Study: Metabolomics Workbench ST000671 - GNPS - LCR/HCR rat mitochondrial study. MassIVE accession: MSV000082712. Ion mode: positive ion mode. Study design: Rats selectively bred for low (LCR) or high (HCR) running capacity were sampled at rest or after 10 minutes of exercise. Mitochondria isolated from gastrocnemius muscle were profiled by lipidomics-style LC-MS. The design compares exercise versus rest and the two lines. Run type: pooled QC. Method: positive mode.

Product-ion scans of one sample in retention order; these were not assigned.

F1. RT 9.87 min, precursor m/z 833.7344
strong (>30%): 184.0707 650.5273 773.4021 774.5211
medium (5-30%): 59.0610 59.0692 185.0727 185.0785 356.0782 773.4559

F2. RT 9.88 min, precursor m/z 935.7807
strong (>30%): 935.7712
weak (<5%): 59.0613 311.2974 627.5516 694.3454 834.6034 845.5443 848.8452 850.6804 850.7029 875.5090 899.7675 918.7296

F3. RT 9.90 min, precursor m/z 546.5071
strong (>30%): 546.5095
weak (<5%): 123.1161 277.2176

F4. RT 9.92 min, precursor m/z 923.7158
strong (>30%): 923.7264
medium (5-30%): 468.3792 578.5040
weak (<5%): 59.0651 59.0706 340.2883 493.3808 577.5057 577.5313 623.5034 738.6494

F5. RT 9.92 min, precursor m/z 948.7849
strong (>30%): 948.7868
medium (5-30%): 491.3677 493.3902 503.4092 507.3705 603.5369 679.5880 785.6714 803.7198
weak (<5%): 505.4287 601.5066 763.6619 763.6908 803.6909

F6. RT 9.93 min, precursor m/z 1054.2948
strong (>30%): 1054.3003
medium (5-30%): 281.0482 355.0709 429.0949 503.1013
weak (<5%): 147.0633 221.0840 221.1007 281.0609 326.9683 341.0157

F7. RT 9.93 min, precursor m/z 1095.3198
strong (>30%): 1095.3168
medium (5-30%): 59.0630 1076.9137 1076.9716
weak (<5%): 184.0741 1029.8505

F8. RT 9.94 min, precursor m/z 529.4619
strong (>30%): 529.4661
medium (5-30%): 219.1757 235.1674 259.1702 487.4578
weak (<5%): 233.1955 417.3397 511.2493

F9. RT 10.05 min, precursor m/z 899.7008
strong (>30%): 599.5008 600.5107 601.5129 602.5166 882.7530
medium (5-30%): 264.2413 597.4735 598.4796 603.5191 881.7573
weak (<5%): 245.2200 339.2867 551.5104 881.7768

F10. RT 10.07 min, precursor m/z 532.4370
strong (>30%): 403.2355 515.3587 515.4105
medium (5-30%): 89.0581 121.0636 133.0850 143.0151 165.0910 177.1155 221.1424 233.1917 277.2188 329.2118 530.6994

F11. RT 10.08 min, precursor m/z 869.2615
strong (>30%): 564.8032 869.2686
medium (5-30%): 795.7324
weak (<5%): 565.7790 565.8092

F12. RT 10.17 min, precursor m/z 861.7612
strong (>30%): 861.7568
medium (5-30%): 575.4958 760.5789
weak (<5%): 59.0606 561.4957 562.4976 573.4803 576.4960 576.5230 581.5253 588.5018 601.5229 601.5375 689.5536

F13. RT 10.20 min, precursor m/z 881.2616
strong (>30%): 881.2645
medium (5-30%): 576.7942 577.8064 579.8099 608.8474 609.8613 610.8632 877.7288 877.7476
weak (<5%): 578.8188 612.8900

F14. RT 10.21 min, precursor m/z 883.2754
strong (>30%): 883.2723
medium (5-30%): 578.8073 578.8284 579.8107 579.8358 580.8243 610.8538 610.8822 611.8722 612.8887
weak (<5%): 581.8270 611.8946 612.8676 613.8757

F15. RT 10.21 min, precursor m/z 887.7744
strong (>30%): 887.7702
medium (5-30%): 581.8337 582.8372 614.8856
weak (<5%): 59.0635 583.8494 599.5060 601.5104 601.5346 613.8635 614.9183

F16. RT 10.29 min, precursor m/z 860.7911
strong (>30%): 561.4870 563.5020 575.5057 587.5042 601.5176
medium (5-30%): 565.5180 573.4870 577.5184 589.5173 603.5315 843.7362
weak (<5%): 313.2703 337.2711 858.0522

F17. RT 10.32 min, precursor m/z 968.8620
strong (>30%): 968.8575
weak (<5%): 88.1112 100.1134 828.7154

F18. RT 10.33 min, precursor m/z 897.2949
strong (>30%): 549.4929 575.4968 591.8166 592.8265 594.8378 595.8476 611.8885
medium (5-30%): 594.8679

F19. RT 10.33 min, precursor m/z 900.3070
strong (>30%): 552.5043 577.5176 578.5228 595.8465 601.5189 603.5383 612.8845 625.5179 626.5201 900.3076
medium (5-30%): 551.5062 596.8606 600.5031 882.7770

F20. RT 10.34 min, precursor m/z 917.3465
strong (>30%): 612.8846 613.8911 917.3428
medium (5-30%): 611.8774
weak (<5%): 614.8937

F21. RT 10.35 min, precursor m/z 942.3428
strong (>30%): 942.3497
weak (<5%): 59.0620

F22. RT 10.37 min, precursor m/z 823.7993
strong (>30%): 524.4726 549.4838 550.4913 552.5027
medium (5-30%): 522.4670 523.4806 551.5034 577.5285 578.5213 750.7205 806.7571
weak (<5%): 564.5266 580.5374

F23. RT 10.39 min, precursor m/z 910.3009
strong (>30%): 910.3058
medium (5-30%): 605.8397 606.8459 607.8611 608.8604 609.8703 610.8740 611.8732
weak (<5%): 565.5297 608.8806 610.8379 612.8947 613.8828 907.3929

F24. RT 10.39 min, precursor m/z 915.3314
strong (>30%): 610.8733 611.8804 612.8862 915.3353
medium (5-30%): 609.8665 613.8922
weak (<5%): 614.8993

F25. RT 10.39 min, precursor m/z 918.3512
strong (>30%): 613.8917 918.3514
medium (5-30%): 612.8870 614.8994

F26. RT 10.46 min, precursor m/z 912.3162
strong (>30%): 912.3169
medium (5-30%): 607.8529 608.8593 609.8669 610.8727 611.8790 612.8848
weak (<5%): 606.8428 613.8853

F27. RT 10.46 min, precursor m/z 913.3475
strong (>30%): 608.8619 609.8664 610.8710 611.8807 612.8848
medium (5-30%): 607.8605 613.8903
weak (<5%): 614.9002

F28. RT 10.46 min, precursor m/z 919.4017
strong (>30%): 613.8921 614.8962
medium (5-30%): 615.8983
weak (<5%): 612.8884

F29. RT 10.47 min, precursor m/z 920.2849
strong (>30%): 614.8962 615.8996 920.2969
medium (5-30%): 613.8941
weak (<5%): 611.8813 612.8862 616.9075 632.8508 633.8555 917.3580

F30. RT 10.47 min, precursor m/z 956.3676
strong (>30%): 956.3626
medium (5-30%): 59.0630 939.7639

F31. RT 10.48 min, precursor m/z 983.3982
strong (>30%): 923.2972 983.4019
medium (5-30%): 88.1134 100.1123 925.3165

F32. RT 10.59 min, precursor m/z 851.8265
strong (>30%): 551.5035 552.5070 577.5182 578.5222
medium (5-30%): 550.4907 580.5409
weak (<5%): 549.4888 579.5351 816.6658

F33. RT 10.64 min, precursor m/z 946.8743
strong (>30%): 946.8776
medium (5-30%): 609.8580 610.8699 611.8821 641.9114 641.9319 642.9346 643.9230 643.9435 644.9272
weak (<5%): 88.1133 100.1108 612.8972 644.9482

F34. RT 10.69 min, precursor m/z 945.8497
strong (>30%): 642.9297 647.5044 945.8400 945.8608
medium (5-30%): 863.7303 863.7531 872.7780 910.7280

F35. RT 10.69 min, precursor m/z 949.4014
strong (>30%): 949.4006
medium (5-30%): 612.8817 613.8953 644.9391 645.9457
weak (<5%): 611.8849 613.8643 643.9335 644.9742 646.9317 825.8306 826.8235

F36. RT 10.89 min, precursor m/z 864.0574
strong (>30%): 564.5457 590.5626 846.7868
medium (5-30%): 563.5397 563.5688 576.5066 577.5206 578.5243 589.5540 589.5651 618.5909
weak (<5%): 579.5373 580.5400 590.5881

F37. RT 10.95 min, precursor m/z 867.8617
strong (>30%): 579.5345 580.5372

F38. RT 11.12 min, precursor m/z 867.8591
strong (>30%): 580.5366 867.8545
medium (5-30%): 579.5345
weak (<5%): 728.7239 794.7707

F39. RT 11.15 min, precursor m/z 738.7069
strong (>30%): 369.3443 738.7014
medium (5-30%): 100.1122 370.3540 482.3071 580.5367 678.5019 703.5731
weak (<5%): 100.1283 201.1596 370.3800 432.2776 623.4979 721.4664

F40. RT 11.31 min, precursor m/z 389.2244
strong (>30%): 263.0158 345.0266
medium (5-30%): 88.1149 104.9934 200.9336 262.9798 302.9719 320.9362 329.0017
weak (<5%): 59.0611 105.0317 107.9683 220.9726 266.9106

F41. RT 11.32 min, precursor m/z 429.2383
strong (>30%): 429.2406
medium (5-30%): 272.1558 324.8865 368.8813
weak (<5%): 102.1329 155.9669 300.1398 368.9619

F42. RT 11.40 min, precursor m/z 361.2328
strong (>30%): 361.2350
medium (5-30%): 240.9861 278.9411 278.9601 300.9311 326.1213
weak (<5%): 106.0346 163.0746 192.9811 218.9568 241.0048 275.9851 301.2171 342.9712

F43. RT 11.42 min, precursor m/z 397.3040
strong (>30%): 276.9491 336.9684
medium (5-30%): 59.0633 102.1247 128.9511 173.0445 180.9782 217.0084 258.9304 274.8479 285.0088 285.1620 337.0102 337.1009

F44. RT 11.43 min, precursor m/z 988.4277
strong (>30%): 988.4316
weak (<5%): 88.0810

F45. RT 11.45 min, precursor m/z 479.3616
strong (>30%): 88.1134 89.1170
weak (<5%): 413.2709

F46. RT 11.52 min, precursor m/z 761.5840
strong (>30%): 761.5864
medium (5-30%): 184.0720
weak (<5%): 185.0769 371.1744 423.2233 449.2147 701.2698 701.5651 717.5528 731.4610

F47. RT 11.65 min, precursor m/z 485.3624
strong (>30%): 485.3622
medium (5-30%): 88.1130 102.1274
weak (<5%): 59.0628

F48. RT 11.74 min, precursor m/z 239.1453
strong (>30%): 80.9496 84.0815 163.0735 180.9838 197.0918

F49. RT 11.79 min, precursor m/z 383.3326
strong (>30%): 383.3304
medium (5-30%): 271.1525 301.2083 322.9909
weak (<5%): 88.1127 301.1340

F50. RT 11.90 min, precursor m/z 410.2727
strong (>30%): 410.2782
medium (5-30%): 88.1161 262.9870 393.2931
weak (<5%): 149.0227

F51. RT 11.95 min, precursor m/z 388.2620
strong (>30%): 371.2277 371.3159 388.2597
medium (5-30%): 88.1107 129.0590 259.1891
weak (<5%): 327.9523 371.1068

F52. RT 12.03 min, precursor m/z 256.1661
strong (>30%): 163.0793 239.1472
medium (5-30%): 84.0846 105.0384 127.0865 133.0785 195.9602 196.0123 214.1546 239.1199
weak (<5%): 89.0614

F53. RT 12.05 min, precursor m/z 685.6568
strong (>30%): 685.6581
medium (5-30%): 440.3799 467.4177
weak (<5%): 123.1177 165.0933 342.0193 413.2604 430.0710 468.4185 570.3920 625.3069 649.1060 668.5479 683.2276

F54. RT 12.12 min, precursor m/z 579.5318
strong (>30%): 579.5361
weak (<5%): 88.1122

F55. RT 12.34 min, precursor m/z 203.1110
strong (>30%): 143.0539 203.1089
medium (5-30%): 82.9994 101.0080

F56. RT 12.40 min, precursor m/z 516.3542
strong (>30%): 516.3542
weak (<5%): 102.1281 277.2152 359.2076 471.3224

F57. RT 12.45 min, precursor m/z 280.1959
strong (>30%): 98.9765 158.9967 159.0320 159.9998 160.0368
medium (5-30%): 99.9810 149.0255 150.0276 158.0144 201.0480 202.0515 220.0942 238.1555 263.1494

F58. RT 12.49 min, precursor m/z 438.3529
strong (>30%): 88.1137 100.1128
medium (5-30%): 239.1476

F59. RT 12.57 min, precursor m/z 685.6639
strong (>30%): 685.6602
weak (<5%): 356.0716 649.1230

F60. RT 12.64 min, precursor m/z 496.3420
strong (>30%): 414.2675 496.3402
weak (<5%): 413.2742

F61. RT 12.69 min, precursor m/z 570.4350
strong (>30%): 570.4335
weak (<5%): 100.1103 100.1150 450.1232

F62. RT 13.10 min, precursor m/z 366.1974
strong (>30%): 88.1135 279.0930 366.2013
medium (5-30%): 201.0468

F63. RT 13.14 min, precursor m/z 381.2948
strong (>30%): 320.9384 381.2958
medium (5-30%): 260.9554 298.9449 320.9592 320.9763
weak (<5%): 102.1252 102.1348 135.0016 280.0951 321.0003

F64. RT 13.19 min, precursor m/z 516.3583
strong (>30%): 516.3539
weak (<5%): 121.0661 359.2086 471.3347

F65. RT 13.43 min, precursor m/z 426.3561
strong (>30%): 426.3599
medium (5-30%): 88.1141 100.1141

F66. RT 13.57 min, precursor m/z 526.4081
strong (>30%): 526.4105
weak (<5%): 100.1135 136.0502

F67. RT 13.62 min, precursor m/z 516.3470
strong (>30%): 516.3513
medium (5-30%): 516.1979 516.2241 516.2866 516.4168
weak (<5%): 516.1295 516.4710

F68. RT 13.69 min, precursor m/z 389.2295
strong (>30%): 263.0184 345.0215 389.2307
weak (<5%): 105.0297 302.9730

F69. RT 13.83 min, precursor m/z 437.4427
strong (>30%): 88.1135 437.4427
medium (5-30%): 256.9653 377.1966 377.2104 377.2473

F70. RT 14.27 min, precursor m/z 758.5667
strong (>30%): 758.5697
medium (5-30%): 184.0729

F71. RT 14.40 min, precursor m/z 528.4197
strong (>30%): 528.4210
medium (5-30%): 102.1311

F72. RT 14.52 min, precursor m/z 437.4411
strong (>30%): 88.1127 256.9685 377.1924 377.2400 437.4462

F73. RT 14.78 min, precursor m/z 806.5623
strong (>30%): 806.5684
medium (5-30%): 184.0728 721.4745 743.4531
weak (<5%): 414.2716 415.2700 451.2272 747.4816

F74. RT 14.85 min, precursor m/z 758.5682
strong (>30%): 758.5681
medium (5-30%): 184.0736

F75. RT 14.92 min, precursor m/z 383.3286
strong (>30%): 383.3306
medium (5-30%): 271.1526 322.9930 339.0040
weak (<5%): 81.0688 88.1153 257.0018 323.2287

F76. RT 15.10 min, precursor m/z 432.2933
strong (>30%): 102.1292 379.9209 415.2117
medium (5-30%): 119.0868 415.2542
weak (<5%): 88.1115

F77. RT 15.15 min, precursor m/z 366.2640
strong (>30%): 88.1132 279.0927
medium (5-30%): 201.0455 306.0208
weak (<5%): 100.1122 204.0486 331.9488

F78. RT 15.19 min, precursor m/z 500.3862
strong (>30%): 102.1228 374.9714

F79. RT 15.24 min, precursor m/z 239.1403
strong (>30%): 239.1399
medium (5-30%): 102.1294 105.0378 163.0742 197.0973

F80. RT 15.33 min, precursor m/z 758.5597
strong (>30%): 758.5688
medium (5-30%): 184.0731

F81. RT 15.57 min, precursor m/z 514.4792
strong (>30%): 88.1142
medium (5-30%): 100.1129 329.1989 413.2623
weak (<5%): 413.2744

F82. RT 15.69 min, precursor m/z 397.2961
strong (>30%): 336.9684 397.2979
medium (5-30%): 128.9567 232.9515 256.9597 276.9501 292.9763 336.9004 338.9644
weak (<5%): 88.1115

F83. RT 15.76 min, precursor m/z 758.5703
strong (>30%): 758.5698
medium (5-30%): 184.0724

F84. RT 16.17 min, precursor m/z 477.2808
strong (>30%): 477.2784
medium (5-30%): 263.0097 416.9780 417.0184
weak (<5%): 88.1127 345.0989 417.0400

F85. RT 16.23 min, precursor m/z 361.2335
strong (>30%): 240.9891 361.2365
medium (5-30%): 128.9542 257.0004 278.9597
weak (<5%): 146.0534 163.0730 164.0776 180.9791 301.0461

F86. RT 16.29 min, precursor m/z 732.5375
strong (>30%): 732.5481
medium (5-30%): 547.3135 547.3424 715.5373
weak (<5%): 89.0638 133.0869 133.0941 184.0713 221.1392 265.1629 353.2113 672.2601

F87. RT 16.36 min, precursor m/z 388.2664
strong (>30%): 327.9537 371.2280 371.3112
medium (5-30%): 88.1133 102.1266 128.9572 327.9012
weak (<5%): 302.9784

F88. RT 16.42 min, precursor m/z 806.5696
strong (>30%): 806.5675
medium (5-30%): 184.0722 721.4751 743.4553
weak (<5%): 414.2738 415.2727 747.5020

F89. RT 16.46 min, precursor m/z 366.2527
strong (>30%): 88.1131 279.0926 366.2526
medium (5-30%): 201.0460
weak (<5%): 100.1119 203.0495 331.9594

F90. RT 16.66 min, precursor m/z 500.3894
strong (>30%): 500.3905
medium (5-30%): 102.1267 415.2881 483.3629
weak (<5%): 88.1142

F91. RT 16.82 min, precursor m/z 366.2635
strong (>30%): 88.1127 279.0923
medium (5-30%): 201.0465
weak (<5%): 100.1134 203.0508 204.0559 306.0239
